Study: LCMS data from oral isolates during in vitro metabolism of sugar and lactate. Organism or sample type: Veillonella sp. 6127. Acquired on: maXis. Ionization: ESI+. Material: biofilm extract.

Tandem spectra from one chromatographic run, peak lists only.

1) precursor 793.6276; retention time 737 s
{408.3068=999 / 250.1765=443 / 221.1734=407 / 266.1719=373 / 409.2991=340 / 407.3247=269 / 236.1598=238 / 248.1615=181 / 164.1037=167 / 206.1494=115 / 179.1210=108 / 136.0695=94 / 362.3028=94 / 222.1822=91 / 220.1676=85 / 234.0458=81 / 406.2885=81 / 165.1165=80}

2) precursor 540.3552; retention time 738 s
{540.3500=999 / 336.9257=258 / 404.9388=203 / 285.6953=177 / 414.9560=172 / 492.5360=166 / 538.5342=161 / 501.9575=146 / 250.1758=143 / 282.2778=143 / 475.3310=143 / 501.2443=140 / 135.0070=135 / 240.2241=135 / 479.1152=135 / 321.9576=133 / 527.4019=133 / 404.9068=130}

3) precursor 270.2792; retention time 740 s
{270.2771=999 / 130.0766=136 / 177.1612=114 / 215.1821=107 / 131.0886=104 / 217.1978=102 / 107.0839=100 / 173.1310=89 / 189.1645=89 / 252.1012=89 / 119.0836=85 / 175.1537=85 / 238.1404=84 / 135.1157=82 / 210.0166=82 / 227.0956=82 / 203.1773=78 / 172.1222=74}

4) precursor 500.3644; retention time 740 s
{497.3286=999 / 461.3315=821 / 191.0494=809 / 315.2403=797 / 481.2722=761 / 150.1267=749 / 441.2924=749 / 343.2494=737 / 498.3509=702 / 131.0817=678 / 477.8249=678 / 226.9549=654 / 498.4210=654 / 372.7692=631 / 426.8167=619 / 445.3092=619 / 489.9513=595 / 173.0791=559}

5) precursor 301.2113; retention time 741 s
{301.2106=999 / 258.2487=319 / 240.2379=203 / 276.2624=117 / 139.1099=76 / 275.2502=74 / 276.0995=74 / 220.1998=72 / 215.1525=68 / 203.0694=67 / 257.2383=64 / 239.2404=63 / 259.2535=60 / 150.1243=59 / 299.3506=59 / 242.2457=55 / 299.3161=53 / 181.1542=52}

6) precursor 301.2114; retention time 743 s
{301.2104=999 / 258.2489=453 / 276.2549=195 / 157.1592=135 / 257.2441=135 / 145.1215=107 / 251.1256=107 / 241.1905=100 / 285.2178=98 / 239.2318=94 / 299.1623=94 / 246.0643=88 / 151.1281=86 / 263.1529=85 / 123.1154=83 / 240.1686=83 / 261.2227=83 / 161.1032=81}

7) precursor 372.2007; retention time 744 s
{372.2008=999 / 139.1354=280 / 140.1452=178 / 260.0732=176 / 243.0702=135 / 115.0889=129 / 96.0808=111 / 133.0923=94 / 200.0830=93 / 370.3557=87 / 332.2936=78 / 130.0721=78 / 150.0869=60 / 172.1139=58 / 244.0789=54 / 245.0711=48 / 176.1482=44 / 123.1221=42}

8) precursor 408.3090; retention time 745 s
{250.1772=999 / 221.1751=618 / 266.1730=283 / 236.1610=235 / 220.1671=166 / 251.1798=162 / 206.1509=137 / 164.1030=114 / 362.3015=105 / 267.1732=93 / 222.1806=92 / 178.1198=91 / 192.1347=90 / 150.0894=90 / 136.0732=71 / 248.1608=70 / 184.0741=63 / 165.1108=41}

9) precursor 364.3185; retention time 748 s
{364.3192=999 / 358.2054=127 / 344.3047=125 / 362.3098=125 / 227.9542=121 / 260.8498=113 / 306.2733=111 / 306.2805=107 / 261.9728=100 / 135.1158=98 / 158.9733=94 / 175.1301=84 / 226.9486=84 / 107.0860=82 / 198.8125=82 / 184.0740=78 / 320.1747=78 / 186.9754=72}

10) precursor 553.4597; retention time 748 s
{553.4550=999 / 551.3506=129 / 536.4617=120 / 265.9595=116 / 372.8960=116 / 494.2558=114 / 524.2943=105 / 185.1159=101 / 465.8764=101 / 339.0553=99 / 537.6158=99 / 200.9621=97 / 550.6326=97 / 282.2812=94 / 344.1940=94 / 326.1636=90 / 551.5905=90 / 310.3129=86}

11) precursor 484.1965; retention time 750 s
{441.1295=999 / 484.1924=783 / 442.1314=432 / 482.5247=390 / 172.1145=319 / 443.1265=285 / 440.1318=248 / 444.1342=246 / 424.1384=238 / 396.1449=236 / 482.3553=192 / 217.1568=190 / 398.1491=180 / 481.3612=178 / 304.2579=165 / 445.1183=165 / 116.0519=159 / 198.0835=149}

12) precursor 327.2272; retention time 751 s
{327.2261=999 / 284.2885=259 / 286.3111=162 / 150.1316=126 / 312.7330=126 / 184.2099=122 / 267.2691=120 / 266.2549=118 / 166.9758=116 / 145.0496=114 / 285.7256=110 / 285.2982=108 / 273.2629=105 / 168.1454=103 / 262.9206=99 / 261.9055=97 / 310.3093=93 / 243.2162=88}

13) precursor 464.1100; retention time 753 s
{464.1113=999 / 462.4070=654 / 461.3961=648 / 154.0487=478 / 327.1385=450 / 282.0306=401 / 421.3087=368 / 212.9891=357 / 395.2079=346 / 322.2899=335 / 189.1287=329 / 462.3120=329 / 301.2717=318 / 395.2935=318 / 116.9520=308 / 181.1596=308 / 328.2228=308 / 163.1559=302}

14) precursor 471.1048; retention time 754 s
{471.1058=999 / 172.1152=767 / 116.0543=260 / 288.0369=131 / 469.3198=114 / 333.8898=100 / 393.3097=100 / 451.2549=100 / 161.1311=93 / 285.0265=88 / 303.2057=87 / 336.9259=87 / 432.2862=87 / 204.0974=85 / 326.3111=85 / 450.8745=83 / 184.8832=82 / 158.9608=77}

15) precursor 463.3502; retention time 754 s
{463.3518=999 / 310.3120=216 / 315.8167=161 / 461.3385=161 / 421.3087=157 / 116.0605=154 / 343.1057=154 / 201.9621=147 / 278.2034=143 / 423.3087=136 / 260.0180=134 / 168.0010=131 / 399.1977=129 / 439.2031=129 / 261.0459=127 / 419.1180=127 / 169.9931=124 / 245.0572=122}

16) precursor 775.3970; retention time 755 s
{399.1925=999 / 172.1150=623 / 400.1938=205 / 401.1880=146 / 116.0527=94 / 174.1121=39 / 463.3528=38 / 173.1203=36 / 402.1914=35 / 184.0724=33}

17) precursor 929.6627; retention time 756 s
{399.1928=999 / 172.1151=349 / 116.0532=202 / 400.1915=174 / 401.1900=152 / 554.4659=140 / 553.4608=103 / 174.1179=93 / 321.1403=78 / 617.2213=78 / 522.8414=76 / 217.9375=74 / 226.9496=71 / 384.0617=70 / 173.1136=69 / 277.1122=69 / 306.0016=67 / 117.0574=65}

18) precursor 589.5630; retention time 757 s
{306.2760=999 / 307.2773=284 / 284.3003=120 / 542.4099=101 / 587.4115=99 / 175.0984=87 / 243.1932=84 / 308.2837=74 / 255.1819=71 / 150.1231=68 / 123.1154=66 / 568.7303=66 / 285.2581=65 / 587.5403=62 / 169.1585=61 / 307.9334=61 / 237.1556=60 / 452.2063=58}

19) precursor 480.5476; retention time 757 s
{439.1322=999 / 441.1314=642 / 480.5501=391 / 172.1166=274 / 116.0536=212 / 440.1337=192 / 285.0267=167 / 140.1442=153 / 443.1272=124 / 442.1323=111 / 478.4361=78 / 478.3429=76 / 287.0353=71 / 141.1481=66 / 461.4238=65 / 436.1884=61 / 255.2932=60 / 174.1070=57}

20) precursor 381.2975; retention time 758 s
{381.2974=999 / 156.9897=120 / 306.2770=114 / 359.0083=110 / 184.0726=97 / 363.2782=88 / 145.0976=85 / 109.0452=84 / 172.1118=75 / 338.2130=73 / 130.1606=72 / 364.2613=72 / 237.2415=70 / 378.7605=69 / 336.1994=67 / 264.2616=61 / 315.2299=61 / 165.1243=52}

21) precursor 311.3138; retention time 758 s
{293.2766=999 / 309.1302=867 / 276.2763=801 / 275.2772=773 / 293.1439=726 / 254.2469=716 / 163.1544=688 / 109.1055=669 / 157.1569=650 / 129.1092=641 / 311.3114=622 / 269.2543=565 / 184.1614=556 / 179.1776=547 / 227.1767=509 / 142.1544=500 / 294.2885=481 / 145.0137=471}

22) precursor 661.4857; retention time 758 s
{661.4833=999 / 264.2790=208 / 227.1257=159 / 618.4635=152 / 342.2216=141 / 306.3083=139 / 337.2657=139 / 216.1580=136 / 306.2736=132 / 604.5180=130 / 359.2255=125 / 471.0988=125 / 208.0256=121 / 591.5079=121 / 350.2499=118 / 596.1102=118 / 658.5098=116 / 659.6345=116}

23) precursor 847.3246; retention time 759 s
{455.1278=999 / 457.1248=601 / 172.1145=500 / 456.1272=365 / 156.1375=331 / 352.1053=321 / 447.3568=278 / 471.1085=264 / 286.0338=192 / 184.0739=180 / 473.0985=159 / 173.1202=153 / 415.1874=145 / 439.1374=133 / 157.1394=123 / 397.1605=123 / 395.1634=112 / 388.8467=111}

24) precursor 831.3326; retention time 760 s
{439.1320=999 / 441.1298=641 / 440.1347=403 / 172.1155=399 / 184.0744=352 / 442.1328=155 / 185.0767=135 / 226.9480=128 / 234.0338=104 / 447.3492=96 / 187.0816=80 / 216.9223=73 / 116.0542=72 / 104.1125=71 / 382.0627=68 / 443.1177=67 / 547.3687=67 / 812.0269=64}

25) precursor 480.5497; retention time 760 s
{439.1291=999 / 480.5520=622 / 441.1314=596 / 440.1328=236 / 442.1323=161 / 478.4415=161 / 116.0521=149 / 172.1174=148 / 254.2927=131 / 444.2769=118 / 297.0172=108 / 436.3258=108 / 167.9892=104 / 132.0497=97 / 140.1474=95 / 441.8221=94 / 460.3175=88 / 477.3466=88}

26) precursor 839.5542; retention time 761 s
{447.3535=999 / 415.1869=868 / 448.3561=435 / 172.1159=428 / 184.0716=308 / 836.6657=263 / 837.6690=177 / 417.1808=162 / 416.1880=127 / 835.6686=124 / 776.5793=108 / 655.6033=103 / 653.6017=101 / 777.6456=99 / 158.9592=96 / 652.5981=95 / 441.1298=91 / 591.5223=88}

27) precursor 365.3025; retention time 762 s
{365.3026=999 / 363.2576=73 / 363.2892=62 / 149.0231=55 / 150.0340=49 / 174.1279=46 / 145.1023=44 / 306.1861=42 / 188.1418=40 / 247.2395=37 / 363.2499=36 / 184.0694=35 / 159.1163=35 / 167.9865=33 / 350.2831=33 / 241.1905=33 / 123.1154=31 / 172.1143=30}

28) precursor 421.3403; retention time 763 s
{421.3396=999 / 382.0746=207 / 254.2467=162 / 172.1159=126 / 400.0857=99 / 318.0084=78 / 204.0861=59 / 310.3084=58 / 282.2825=56 / 255.2496=51 / 300.2913=38 / 216.9208=37 / 173.1183=36 / 384.0712=34 / 402.0817=30 / 320.0089=28 / 227.9510=26 / 149.1383=25}

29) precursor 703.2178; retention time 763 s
{703.2192=999 / 172.1163=768 / 184.0725=645 / 701.2200=462 / 320.0043=380 / 471.0978=358 / 561.5244=302 / 563.5047=284 / 318.0014=247 / 365.2949=223 / 325.2701=202 / 699.9770=200 / 226.9485=196 / 473.0984=196 / 439.1309=192 / 185.0824=163 / 299.9935=157 / 564.5446=157}

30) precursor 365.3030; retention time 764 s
{365.3020=999 / 184.0748=116 / 215.1203=70 / 149.0200=69 / 173.1288=69 / 226.9494=69 / 157.1018=68 / 216.9368=67 / 184.8884=65 / 352.1890=60 / 174.1384=58 / 150.0291=53 / 363.2437=53 / 324.2828=50 / 214.0154=49 / 363.1553=48 / 363.2814=44 / 362.7546=42}
